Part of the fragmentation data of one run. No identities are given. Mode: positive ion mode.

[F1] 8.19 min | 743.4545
89.0606 6
133.0867 12
177.1101 4
184.0725 8
309.2789 57
310.2821 13
311.2845 3
599.5016 3
740.4346 8
740.9410 6
743.4467 100

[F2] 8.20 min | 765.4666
89.0603 6
133.0858 7
177.1108 4
184.0738 14
309.2796 56
310.2811 13
762.4501 8
762.9543 5
763.4498 3
765.4597 100

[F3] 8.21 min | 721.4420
89.0601 3
95.0873 2
133.0874 10
177.1141 5
184.0736 5
265.2515 2
309.2791 45
310.2825 9
375.2003 2
437.2330 2
718.4230 7
718.9229 5
719.4396 2
721.4333 100

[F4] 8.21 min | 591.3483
133.0829 8
305.1564 5
309.2789 34
310.2763 4
437.2351 6
481.2607 5
482.2637 4
525.2852 5
588.5482 7
589.3522 8
591.3441 100

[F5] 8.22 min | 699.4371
89.0598 5
121.1009 5
133.0867 12
135.1175 5
137.0580 5
177.1132 5
243.1217 5
265.2535 5
309.2785 100
310.2816 23
311.2839 4
561.4875 16
696.4170 16
696.8958 5
697.4128 7

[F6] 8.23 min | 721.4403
89.0600 6
133.0844 6
184.0734 6
265.2478 3
309.2788 60
310.2830 11
311.2868 3
718.4242 9
718.9231 5
719.4281 5
721.4337 100

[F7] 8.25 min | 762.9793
89.0599 6
133.0841 13
155.0690 4
184.0735 100
185.0755 9
265.2542 4
309.2793 97
310.2819 16
481.2606 5
759.4771 6

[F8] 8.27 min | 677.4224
89.0598 13
133.0869 10
184.0733 88
309.2803 100
310.2831 21
535.4748 37
536.4754 11
674.4004 12
674.9000 15
675.3970 9

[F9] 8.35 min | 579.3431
307.2609 8
579.3436 100

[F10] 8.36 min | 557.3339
307.2636 11
309.2803 6
554.8704 6
557.3312 100

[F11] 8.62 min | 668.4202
89.0618 1
309.2861 14
310.2911 3
665.4103 1
665.7486 1
666.4114 1
668.4193 100

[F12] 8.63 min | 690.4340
144.0818 3
184.0770 37
185.0834 3
280.2743 8
282.2868 4
296.3032 11
309.2853 17
310.2875 4
687.4213 3
690.4335 100

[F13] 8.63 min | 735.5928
168.0825 5
184.0772 100
379.2903 8
380.2987 4
668.4249 10

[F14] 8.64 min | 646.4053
133.0869 1
309.2856 13
310.2899 3
646.4051 100

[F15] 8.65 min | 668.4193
133.0877 3
309.2859 16
310.2909 4
668.4186 100

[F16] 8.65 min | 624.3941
309.2862 6
540.0188 12
558.0310 4
622.0433 100
624.3915 38

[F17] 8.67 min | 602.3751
89.0612 1
133.0885 1
155.0713 1
309.2846 14
310.2876 4
311.2918 1
599.3616 1
602.3744 100

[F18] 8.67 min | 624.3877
477.9988 5
540.0148 11
558.0251 4
622.0399 100
624.3876 21

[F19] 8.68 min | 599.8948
89.0611 5
265.2608 5
309.2838 100
310.2876 22

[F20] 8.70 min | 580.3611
89.0618 1
309.2843 12
310.2891 4
391.2018 1
435.2280 1
437.2464 1
577.3491 1
580.3612 100

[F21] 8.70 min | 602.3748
89.0610 2
133.0860 2
177.1174 1
309.2841 32
310.2888 7
365.1152 1
393.2268 2
558.3528 1
602.3748 100

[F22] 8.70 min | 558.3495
89.0626 1
133.0878 1
309.2841 16
310.2891 4
555.3394 1
558.3478 100

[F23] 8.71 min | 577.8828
87.0462 4
133.0866 7
305.1637 5
309.2848 100
310.2882 18
349.1931 5

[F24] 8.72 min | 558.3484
135.1197 1
309.2852 14
310.2898 4
558.3475 100

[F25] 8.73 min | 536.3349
121.1021 1
133.0859 2
309.2839 20
310.2879 4
533.3287 1
536.3344 100

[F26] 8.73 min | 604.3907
144.0811 1
309.2847 12
310.2845 3
437.2487 1
536.3337 2
602.3777 6
602.8759 4
604.3916 100

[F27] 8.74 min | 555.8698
133.0860 6
309.2857 100
310.2840 16

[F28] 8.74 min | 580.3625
121.1023 4
133.0866 6
144.0789 7
177.1142 7
221.1423 5
309.2847 100
310.2891 32
514.3272 6
580.3600 26

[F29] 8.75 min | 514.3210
89.0621 2
133.0865 1
309.2848 23
310.2886 4
311.2935 1
511.3085 3
511.8124 1
514.3203 100

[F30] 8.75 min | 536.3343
89.0609 4
309.2856 80
310.2843 13
536.3345 100

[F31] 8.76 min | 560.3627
144.0804 1
177.1164 1
282.2856 1
309.2847 15
310.2886 3
311.2898 1
393.2162 1
437.2399 1
558.3487 3
558.8457 1
560.3632 100

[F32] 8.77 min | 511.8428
81.0757 17
309.2833 100
310.2896 25

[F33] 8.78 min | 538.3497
89.0628 1
95.0879 1
121.1055 1
144.0804 1
166.0947 1
177.1125 1
265.2585 1
282.2887 1
309.2845 16
310.2882 5
311.2979 1
393.2184 1
435.2346 1
536.3389 2
538.3505 100

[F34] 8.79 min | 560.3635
282.2839 7
309.2876 29
310.2924 7
558.3486 50
558.8466 26
560.3638 100

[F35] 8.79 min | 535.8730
89.0612 5
95.0881 4
144.0769 6
282.2822 6
309.2845 100
310.2885 20
349.1915 5
393.2180 6

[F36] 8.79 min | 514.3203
89.0607 5
133.0887 8
309.2851 100
310.2863 27
514.3228 13

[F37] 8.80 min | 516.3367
89.0626 1
109.1019 1
247.2480 1
309.2846 15
310.2905 3
437.2385 1
514.3210 1
516.3354 100

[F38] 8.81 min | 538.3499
282.2915 5
309.2863 32
310.2926 5
536.2766 5
536.3353 70
536.8361 36
538.3479 100

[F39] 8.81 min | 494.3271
97.1017 2
309.2863 33
310.2888 5
492.3081 2
494.3226 100

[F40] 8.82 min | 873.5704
184.0740 1
309.2830 2
310.2850 1
311.2682 2
810.6165 1
811.6093 1
873.5690 100

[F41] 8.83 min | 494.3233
135.1189 3
184.0744 3
309.2841 17
310.2861 3
491.8194 3
494.3231 100

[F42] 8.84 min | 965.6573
309.2863 4
310.2888 3
829.5388 2
961.6204 3
962.6218 6
962.6960 1
965.6559 100

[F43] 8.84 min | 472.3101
309.2836 28
469.3029 14
472.3091 100

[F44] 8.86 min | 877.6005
309.2858 3
310.2885 2
311.2907 1
874.5695 1
875.5726 1
877.6000 100

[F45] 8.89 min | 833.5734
184.0750 1
309.2836 2
310.2864 2
829.5435 1
830.5488 1
831.5372 1
833.5739 100

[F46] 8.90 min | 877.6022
184.0760 5
873.5615 21
874.5741 46
875.5747 14
877.5975 100

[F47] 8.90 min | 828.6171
89.0630 6
133.0874 9
184.0765 13
185.0804 4
309.2840 100
310.2874 20
811.5914 5
828.6182 12

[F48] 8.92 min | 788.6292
184.0765 100
185.0802 6
788.6306 7

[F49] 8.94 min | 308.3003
81.0358 3
81.0718 3
95.0509 2
95.0885 5
97.1073 2
98.0611 4
109.0684 5
112.0784 4
119.0882 2
123.0830 4
123.1219 3
133.1054 3
140.1103 2
154.1272 6
168.1453 3
184.2086 3
235.2064 3
252.2369 17
253.2393 4
280.3079 2
308.2994 100

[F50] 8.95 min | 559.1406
223.0668 10
224.0623 3
225.0495 6
286.0168 4
287.0183 6
299.0657 4
300.0606 4
301.0664 7
355.0726 4
356.0769 6
357.0741 5
559.1404 100

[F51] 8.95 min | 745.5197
168.0795 21
184.0772 100
185.0798 6
603.5514 5
742.4990 6
745.5222 88

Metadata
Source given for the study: food metagenome
Mass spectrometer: maXis
Study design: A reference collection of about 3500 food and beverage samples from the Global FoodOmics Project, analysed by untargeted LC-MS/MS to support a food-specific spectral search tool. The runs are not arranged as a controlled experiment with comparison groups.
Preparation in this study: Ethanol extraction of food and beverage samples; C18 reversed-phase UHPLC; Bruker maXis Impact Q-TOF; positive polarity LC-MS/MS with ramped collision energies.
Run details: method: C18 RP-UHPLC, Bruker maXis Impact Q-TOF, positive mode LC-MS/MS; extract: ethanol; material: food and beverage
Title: Global Foodomics dataset 3500
